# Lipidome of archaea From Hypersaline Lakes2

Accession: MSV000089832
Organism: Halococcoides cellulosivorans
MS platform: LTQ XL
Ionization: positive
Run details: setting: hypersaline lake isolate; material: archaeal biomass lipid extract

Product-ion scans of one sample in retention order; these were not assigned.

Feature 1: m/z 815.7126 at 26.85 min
* 797.612: 106
* 796.959: 93
* 772.593: 227
* 771.635: 423
* 728.775: 228
* 727.615: 491
* 709.445: 82
* 683.714: 140
* 665.665: 81
* 639.535: 110
* 596.577: 77
* 595.604: 169
* 592.536: 148
* 591.385: 1000
* 551.621: 117
* 547.330: 100
* 533.374: 141
* 530.175: 81
* 529.409: 230
* 503.432: 131
* 485.449: 197
* 441.366: 202
* 400.875: 78
* 397.271: 290
* 358.239: 114
* 357.348: 944
* 354.274: 97
* 353.229: 375
* 313.384: 780
* 311.316: 94
* 309.207: 660
* 269.277: 111
* 265.162: 412
* 263.147: 89
* 221.204: 329
* 177.154: 297

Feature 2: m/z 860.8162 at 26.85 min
* 844.714: 61
* 843.701: 220
* 842.611: 466
* 841.667: 1000
* 797.684: 21
* 753.579: 20
* 591.488: 51
* 441.376: 28
* 397.246: 28
* 383.382: 26
* 353.263: 39
* 339.275: 37
* 309.191: 36
* 265.274: 36

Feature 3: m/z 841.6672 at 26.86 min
* 823.548: 144
* 798.706: 132
* 797.728: 452
* 754.589: 225
* 753.587: 358
* 735.544: 102
* 709.609: 88
* 665.589: 110
* 621.506: 176
* 592.595: 167
* 591.331: 1000
* 577.488: 119
* 573.571: 70
* 559.429: 230
* 533.549: 75
* 529.283: 109
* 503.414: 86
* 489.549: 73
* 485.414: 170
* 471.322: 70
* 441.300: 227
* 427.227: 98
* 425.392: 72
* 397.296: 352
* 384.233: 107
* 383.214: 382
* 353.274: 311
* 339.333: 510
* 337.361: 89
* 327.282: 77
* 311.338: 78
* 309.275: 358
* 267.229: 69
* 265.289: 349
* 221.231: 314
* 177.182: 262

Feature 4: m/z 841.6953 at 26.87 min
* 823.560: 108
* 798.620: 291
* 797.564: 738
* 754.544: 294
* 753.565: 514
* 735.564: 195
* 709.717: 247
* 691.535: 117
* 665.519: 106
* 647.460: 138
* 603.712: 193
* 592.473: 233
* 591.455: 1000
* 577.429: 95
* 573.555: 147
* 559.526: 109
* 547.513: 160
* 533.194: 192
* 529.504: 143
* 515.685: 110
* 485.359: 312
* 459.456: 111
* 441.287: 458
* 397.389: 379
* 383.349: 777
* 381.394: 153
* 355.259: 132
* 353.254: 374
* 340.216: 139
* 339.412: 627
* 337.368: 130
* 309.298: 394
* 265.220: 495
* 223.250: 122
* 221.245: 386
* 177.207: 484

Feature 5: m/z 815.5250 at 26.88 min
* 797.414: 86
* 772.590: 194
* 771.482: 669
* 728.618: 139
* 727.591: 788
* 709.336: 148
* 684.687: 97
* 683.475: 268
* 666.564: 87
* 639.648: 97
* 621.192: 99
* 595.340: 95
* 592.632: 182
* 591.484: 1000
* 577.315: 82
* 573.577: 108
* 551.387: 100
* 547.560: 93
* 529.434: 221
* 507.539: 108
* 503.435: 151
* 485.421: 264
* 463.530: 99
* 441.391: 286
* 401.294: 128
* 397.239: 446
* 381.124: 88
* 358.383: 127
* 357.274: 968
* 355.395: 115
* 353.270: 352
* 313.282: 750
* 309.320: 613
* 269.289: 134
* 265.295: 541
* 221.256: 202

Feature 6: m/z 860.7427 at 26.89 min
* 844.654: 57
* 843.727: 218
* 842.638: 435
* 841.628: 1000
* 797.582: 20
* 591.463: 46
* 441.344: 25
* 397.394: 36
* 383.348: 38
* 353.301: 32
* 339.388: 34
* 309.213: 28
* 265.246: 35
* 221.100: 27
* 177.194: 22

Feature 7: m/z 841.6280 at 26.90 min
* 798.772: 104
* 797.556: 480
* 754.680: 164
* 753.606: 494
* 735.600: 97
* 709.747: 110
* 665.683: 165
* 647.513: 124
* 621.649: 140
* 603.420: 99
* 592.535: 196
* 591.397: 1000
* 577.651: 207
* 573.266: 90
* 559.488: 85
* 547.426: 88
* 533.539: 132
* 529.416: 97
* 485.411: 177
* 441.253: 218
* 397.214: 261
* 383.247: 456
* 355.432: 85
* 353.214: 343
* 339.284: 619
* 337.354: 93
* 311.258: 86
* 309.265: 471
* 293.229: 131
* 283.273: 88
* 267.283: 86
* 265.212: 257
* 223.185: 91
* 221.143: 276
* 219.229: 103
* 177.195: 325

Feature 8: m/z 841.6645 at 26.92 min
* 798.624: 163
* 797.694: 422
* 754.608: 96
* 753.571: 533
* 709.441: 83
* 665.707: 128
* 647.069: 126
* 621.575: 96
* 603.449: 144
* 592.537: 252
* 591.452: 1000
* 577.525: 205
* 573.525: 145
* 557.679: 71
* 547.421: 129
* 533.506: 124
* 515.485: 116
* 503.389: 109
* 489.416: 108
* 485.382: 172
* 471.357: 84
* 459.416: 79
* 441.326: 267
* 397.335: 251
* 384.461: 87
* 383.343: 375
* 353.294: 333
* 339.386: 402
* 327.327: 75
* 311.379: 108
* 309.306: 365
* 293.258: 103
* 265.156: 344
* 249.271: 71
* 221.082: 341
* 177.041: 223

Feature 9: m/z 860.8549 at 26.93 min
* 844.652: 52
* 843.667: 211
* 842.620: 480
* 841.624: 1000
* 753.577: 21
* 591.500: 53
* 441.236: 22
* 397.462: 21
* 383.402: 45
* 353.315: 29
* 339.362: 45
* 309.322: 43
* 265.204: 42
* 221.111: 22
* 177.186: 20

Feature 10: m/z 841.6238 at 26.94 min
* 798.618: 162
* 797.636: 652
* 754.725: 167
* 753.688: 576
* 735.570: 150
* 709.487: 231
* 665.634: 98
* 647.460: 112
* 621.529: 149
* 603.131: 163
* 592.529: 176
* 591.368: 1000
* 577.361: 259
* 573.459: 166
* 559.250: 152
* 533.438: 120
* 529.303: 94
* 515.620: 183
* 503.374: 92
* 485.338: 303
* 459.437: 89
* 441.389: 343
* 397.360: 528
* 384.470: 113
* 383.196: 705
* 355.347: 88
* 353.362: 461
* 340.328: 136
* 339.255: 731
* 309.246: 499
* 295.250: 239
* 293.312: 113
* 283.190: 132
* 265.294: 509
* 221.228: 451
* 177.215: 320

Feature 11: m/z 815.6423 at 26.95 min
* 797.174: 68
* 772.733: 186
* 771.605: 661
* 728.535: 164
* 727.562: 521
* 709.380: 132
* 683.568: 272
* 665.336: 85
* 639.657: 96
* 622.405: 69
* 621.218: 119
* 595.637: 80
* 592.528: 145
* 591.480: 1000
* 573.488: 154
* 551.542: 114
* 533.331: 81
* 529.431: 94
* 507.519: 121
* 503.440: 89
* 489.176: 90
* 485.409: 264
* 441.425: 172
* 400.322: 86
* 398.405: 80
* 397.321: 372
* 358.384: 102
* 357.263: 766
* 353.309: 423
* 313.286: 726
* 310.379: 85
* 309.223: 667
* 265.248: 543
* 221.246: 325
* 219.270: 120
* 177.227: 294

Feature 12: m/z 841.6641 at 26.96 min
* 823.664: 99
* 798.776: 238
* 797.763: 437
* 754.711: 304
* 753.445: 545
* 751.507: 110
* 736.216: 141
* 735.232: 113
* 709.711: 135
* 665.514: 126
* 647.116: 156
* 621.436: 253
* 603.359: 101
* 592.533: 195
* 591.442: 1000
* 577.520: 223
* 573.357: 123
* 557.540: 102
* 547.412: 149
* 533.448: 100
* 529.338: 236
* 515.438: 156
* 503.426: 213
* 485.394: 227
* 441.439: 379
* 397.301: 483
* 383.377: 468
* 381.355: 167
* 353.387: 424
* 339.274: 775
* 309.324: 500
* 283.341: 175
* 267.269: 203
* 265.209: 418
* 221.206: 285
* 177.184: 352
